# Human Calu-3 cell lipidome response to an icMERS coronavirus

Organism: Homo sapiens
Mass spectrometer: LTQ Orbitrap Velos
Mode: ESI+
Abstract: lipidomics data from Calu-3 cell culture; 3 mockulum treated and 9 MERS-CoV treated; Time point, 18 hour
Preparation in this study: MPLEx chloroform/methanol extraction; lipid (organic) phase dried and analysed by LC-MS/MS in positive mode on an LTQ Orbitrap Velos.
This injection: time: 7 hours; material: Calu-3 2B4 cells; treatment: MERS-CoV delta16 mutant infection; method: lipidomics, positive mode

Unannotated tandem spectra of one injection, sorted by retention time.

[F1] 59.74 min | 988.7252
378.242 / 15
386.291 / 23
646.782 / 13
651.542 / 12
672.644 / 12
720.713 / 13
724.716 / 15
732.783 / 12
760.780 / 21
824.855 / 13
825.681 / 91
826.891 / 100
827.972 / 42
836.872 / 16
903.540 / 18
914.884 / 17
917.027 / 29
928.893 / 50
930.940 / 23
944.809 / 13
953.049 / 24
971.039 / 86

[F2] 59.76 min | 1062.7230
392.304 / 42
421.415 / 32
499.605 / 25
545.790 / 27
641.680 / 100
652.117 / 20
659.676 / 29
684.018 / 43
709.998 / 21
762.684 / 26
825.017 / 32
846.183 / 27
908.886 / 22
974.648 / 21
991.210 / 31
999.906 / 26
1002.491 / 53
1015.052 / 30
1026.938 / 29
1027.957 / 58
1045.055 / 39
1045.772 / 21

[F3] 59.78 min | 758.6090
184.005 / 100
504.493 / 4
616.748 / 5
617.661 / 29
660.715 / 4
698.633 / 11
699.550 / 6

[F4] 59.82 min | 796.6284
184.046 / 29
655.679 / 100
736.680 / 16
737.646 / 10

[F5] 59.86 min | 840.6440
183.998 / 100
207.917 / 5
633.717 / 7
655.640 / 92
753.606 / 8
781.660 / 15
782.635 / 5

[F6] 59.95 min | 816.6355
184.014 / 100
185.006 / 25
185.983 / 9
631.687 / 28
757.543 / 17
773.641 / 10

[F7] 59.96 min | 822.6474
184.043 / 27
681.687 / 100
762.729 / 11
763.710 / 12

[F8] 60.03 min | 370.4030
352.433 / 100
353.423 / 11

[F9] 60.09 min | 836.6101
95.085 / 5
125.000 / 6
146.982 / 100
184.073 / 88
631.564 / 26
653.542 / 21

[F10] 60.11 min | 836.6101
651.670 / 14
653.661 / 23
776.815 / 5
777.699 / 100

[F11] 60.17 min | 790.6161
184.027 / 65
185.037 / 14
605.706 / 100

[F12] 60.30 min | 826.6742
184.073 / 100
185.077 / 13
186.078 / 5
222.014 / 13
605.549 / 5
627.533 / 5

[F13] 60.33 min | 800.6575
183.963 / 100
184.948 / 17
659.678 / 11
757.558 / 9

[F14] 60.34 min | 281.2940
153.074 / 4
165.205 / 13
170.107 / 5
177.200 / 5
184.216 / 10
237.260 / 5
245.295 / 4
246.207 / 12
263.294 / 11
265.230 / 100

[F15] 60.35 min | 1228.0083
453.781 / 12
488.536 / 10
565.571 / 12
704.913 / 19
715.992 / 18
752.745 / 8
760.701 / 82
761.699 / 100
785.121 / 10
785.759 / 28
794.759 / 23
853.750 / 27
875.718 / 14
918.924 / 9
946.744 / 62
980.682 / 13
1077.900 / 8
1168.925 / 14
1183.283 / 24
1185.006 / 36
1211.256 / 9
1212.363 / 14

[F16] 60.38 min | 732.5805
95.085 / 4
184.073 / 100
266.284 / 4
267.288 / 4
339.289 / 22
340.293 / 35
341.296 / 21
364.261 / 7
365.265 / 9
366.267 / 5
367.321 / 36
368.324 / 68
369.327 / 49
393.296 / 5

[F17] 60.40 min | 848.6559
184.073 / 18
848.658 / 100

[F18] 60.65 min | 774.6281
184.073 / 100
185.077 / 17
186.077 / 5

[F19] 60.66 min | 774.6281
184.032 / 100
185.003 / 18
505.443 / 5

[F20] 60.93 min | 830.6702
184.000 / 17
385.327 / 25
446.402 / 100
631.671 / 7
645.674 / 8
689.645 / 5
787.731 / 10
812.734 / 13

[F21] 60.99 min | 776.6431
184.043 / 100
185.008 / 19
652.744 / 43

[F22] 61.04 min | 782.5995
95.085 / 5
146.982 / 100
184.073 / 87
264.270 / 7
322.347 / 5
323.350 / 5
361.274 / 9
362.277 / 13
363.280 / 5
467.253 / 5
577.514 / 42
599.498 / 55
723.523 / 16

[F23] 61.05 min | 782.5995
361.376 / 16
362.355 / 23
363.351 / 8
390.379 / 9
392.396 / 5
393.374 / 9
420.448 / 71
421.424 / 100
422.406 / 37
599.610 / 9
641.707 / 71
723.606 / 54
763.740 / 18
764.726 / 20

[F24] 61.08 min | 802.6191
184.020 / 47
442.395 / 8
640.740 / 10
661.682 / 18
679.714 / 8
759.629 / 100

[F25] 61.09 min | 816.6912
125.000 / 9
184.073 / 100
185.077 / 29
186.077 / 18

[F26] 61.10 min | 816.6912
184.030 / 100
185.033 / 34
186.042 / 23
631.730 / 14
757.659 / 9
773.641 / 10
798.860 / 31

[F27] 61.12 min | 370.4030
106.124 / 5
195.066 / 5
287.141 / 5
288.743 / 6
310.296 / 5
322.346 / 4
329.147 / 23
353.425 / 100

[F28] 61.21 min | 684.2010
147.066 / 9
149.045 / 25
207.032 / 10
221.084 / 43
223.064 / 7
225.043 / 24
239.095 / 12
266.999 / 9
281.051 / 19
285.010 / 14
299.062 / 12
341.018 / 100
355.070 / 63
359.028 / 65
400.984 / 16
418.995 / 5
429.088 / 36
475.003 / 7

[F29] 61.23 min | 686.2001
147.066 / 16
149.045 / 49
221.084 / 68
222.085 / 18
223.079 / 19
225.043 / 38
239.095 / 20
281.051 / 23
285.010 / 22
341.018 / 87
342.018 / 55
343.015 / 100
355.070 / 61
356.070 / 35
357.067 / 64
359.028 / 65
360.029 / 35
361.026 / 72
402.983 / 19
429.088 / 26
430.089 / 21
431.087 / 48

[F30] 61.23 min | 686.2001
341.069 / 16
342.043 / 6
343.009 / 12
355.064 / 13
356.056 / 7
357.074 / 15
429.088 / 48
430.110 / 35
431.091 / 100
669.546 / 5

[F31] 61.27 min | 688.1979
149.045 / 43
221.084 / 42
222.085 / 22
223.081 / 34
225.043 / 25
227.039 / 25
341.017 / 38
342.018 / 35
343.015 / 100
344.016 / 44
345.013 / 38
355.070 / 23
356.070 / 27
357.067 / 66
358.067 / 30
359.060 / 31
360.029 / 26
361.026 / 66
362.025 / 27
363.023 / 31
431.087 / 38
433.085 / 25

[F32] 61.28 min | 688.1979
341.173 / 7
342.115 / 6
343.078 / 15
344.075 / 10
345.063 / 9
355.170 / 5
356.120 / 6
357.120 / 17
358.245 / 11
359.123 / 13
429.231 / 19
430.151 / 24
431.161 / 100
432.165 / 61
433.171 / 93
670.877 / 4

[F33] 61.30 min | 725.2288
361.256 / 29
362.360 / 14
364.260 / 100
365.252 / 30
600.606 / 19
601.663 / 9
627.634 / 18
666.611 / 32
681.598 / 42
682.616 / 12
706.640 / 16
707.633 / 23

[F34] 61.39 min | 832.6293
93.069 / 5
95.085 / 5
119.085 / 4
184.073 / 38
348.362 / 12
387.289 / 100
446.339 / 21

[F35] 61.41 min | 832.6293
387.331 / 30
446.405 / 100
472.425 / 6
814.707 / 12

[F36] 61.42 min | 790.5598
183.995 / 91
184.966 / 18
605.629 / 100

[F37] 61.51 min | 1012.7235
850.673 / 15
851.677 / 6
1012.726 / 100

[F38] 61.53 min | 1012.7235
850.831 / 100
851.803 / 22

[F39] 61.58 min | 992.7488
631.571 / 39
632.687 / 22
648.862 / 21
651.201 / 20
664.003 / 32
668.881 / 21
677.822 / 26
685.917 / 14
693.590 / 21
706.679 / 19
796.826 / 26
809.805 / 16
810.782 / 74
831.781 / 14
833.571 / 14
919.097 / 30
932.773 / 38
933.800 / 16
956.957 / 37
975.000 / 73
975.890 / 100
976.867 / 23

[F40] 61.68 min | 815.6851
183.983 / 100
185.000 / 19
186.013 / 5
797.796 / 19

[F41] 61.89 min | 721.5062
184.003 / 100
184.998 / 11
381.318 / 5
580.697 / 23
703.730 / 7

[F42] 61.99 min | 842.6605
183.976 / 100
657.740 / 13
782.717 / 10
783.765 / 11

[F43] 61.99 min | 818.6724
184.073 / 100
185.077 / 24
186.077 / 12

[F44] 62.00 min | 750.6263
184.073 / 100
185.077 / 25
186.077 / 10
626.583 / 9

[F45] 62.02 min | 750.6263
183.951 / 100
184.968 / 30
185.987 / 10
364.294 / 17
387.321 / 8
390.220 / 9
626.634 / 20
732.552 / 8

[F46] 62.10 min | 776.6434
184.056 / 100
185.017 / 22
652.749 / 13

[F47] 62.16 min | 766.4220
120.966 / 17
121.101 / 5
135.117 / 4
146.982 / 23
164.008 / 31
184.073 / 100
185.077 / 4
186.078 / 4
279.268 / 7
294.315 / 10
295.319 / 11
322.347 / 7
323.350 / 9
561.528 / 6
603.573 / 9
625.563 / 7
668.477 / 13
707.501 / 17
723.529 / 33

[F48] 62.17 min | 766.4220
183.996 / 9
603.653 / 4
625.741 / 18
641.680 / 6
668.612 / 16
707.626 / 59
723.630 / 100

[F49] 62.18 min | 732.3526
183.990 / 100
339.382 / 11
340.362 / 8
341.293 / 8
364.371 / 6
365.221 / 17
366.333 / 5
392.369 / 41
393.318 / 34
394.441 / 21
591.652 / 89
672.767 / 5
676.314 / 6
713.805 / 6
714.647 / 16

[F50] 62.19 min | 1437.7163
704.703 / 62
736.533 / 22
751.966 / 46
766.681 / 30
770.949 / 43
782.775 / 22
816.807 / 23
842.850 / 38
843.783 / 35
979.818 / 20
997.956 / 24
1040.749 / 36
1071.135 / 24
1108.104 / 63
1287.969 / 22
1375.477 / 100
1378.203 / 51
1379.119 / 52
1384.067 / 29
1393.221 / 88
1418.911 / 29
1419.817 / 60

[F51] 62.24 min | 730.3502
184.073 / 7
294.316 / 6
339.289 / 100
367.321 / 20
392.293 / 16
730.354 / 28

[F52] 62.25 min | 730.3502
339.297 / 25
364.316 / 19
367.450 / 4
392.339 / 100
712.670 / 17

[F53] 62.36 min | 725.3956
333.375 / 27
340.126 / 22
351.388 / 100
364.275 / 6
706.818 / 4
708.355 / 35

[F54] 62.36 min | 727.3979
167.117 / 8
177.210 / 5
250.250 / 8
333.411 / 17
340.106 / 15
341.084 / 9
342.203 / 19
351.427 / 100
352.437 / 40
364.424 / 40
453.516 / 6
454.475 / 11
552.745 / 8
606.781 / 9
667.577 / 18
668.653 / 36
669.733 / 10
683.710 / 7
684.844 / 7
708.904 / 10
709.756 / 48
710.592 / 48

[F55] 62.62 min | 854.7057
183.984 / 5
655.602 / 15
713.793 / 6
794.811 / 8
795.670 / 100
796.764 / 6
811.606 / 8
836.789 / 5

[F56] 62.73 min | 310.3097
309.220 / 1
309.236 / 1
309.268 / 1
309.326 / 80
310.184 / 1
310.200 / 1
310.217 / 1
310.232 / 1
310.250 / 1
310.309 / 100
310.338 / 10
310.382 / 1

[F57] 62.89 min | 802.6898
184.010 / 100
184.972 / 11
661.686 / 5
759.682 / 5
783.743 / 4
784.760 / 11

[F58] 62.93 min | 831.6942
184.012 / 29
385.337 / 25
448.412 / 100
789.682 / 9
814.781 / 24

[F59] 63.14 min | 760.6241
183.991 / 46
339.316 / 6
340.332 / 8
364.290 / 22
365.271 / 22
366.283 / 10
367.344 / 6
368.339 / 10
369.362 / 6
392.326 / 24
393.338 / 30
394.312 / 15
395.401 / 6
396.393 / 11
397.385 / 7
420.371 / 23
421.369 / 37
422.356 / 20
619.659 / 100
741.693 / 8
742.696 / 22

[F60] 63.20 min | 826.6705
183.980 / 100
221.993 / 4
627.590 / 25
646.724 / 4
685.695 / 92
725.599 / 8
766.639 / 10
767.639 / 18

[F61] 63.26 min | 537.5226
99.025 / 11
113.050 / 8
123.095 / 7
127.011 / 13
137.005 / 4
141.033 / 21
151.087 / 6
155.048 / 24
169.077 / 17
183.110 / 9
225.149 / 36
239.158 / 21
257.270 / 10
263.247 / 27
281.201 / 100
282.196 / 4
297.238 / 41
299.354 / 5
351.378 / 7
379.391 / 5
519.547 / 21
520.284 / 8

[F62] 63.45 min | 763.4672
184.073 / 100
185.077 / 12

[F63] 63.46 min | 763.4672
183.982 / 100
184.965 / 10
281.071 / 7
282.009 / 9
283.001 / 17
283.996 / 9
322.015 / 10
389.403 / 17
407.390 / 42
431.127 / 6
432.148 / 8
506.169 / 15
507.144 / 12
508.206 / 12
617.597 / 7
620.698 / 9
621.656 / 42
622.672 / 23
639.612 / 8
643.654 / 8
665.636 / 16
746.429 / 10
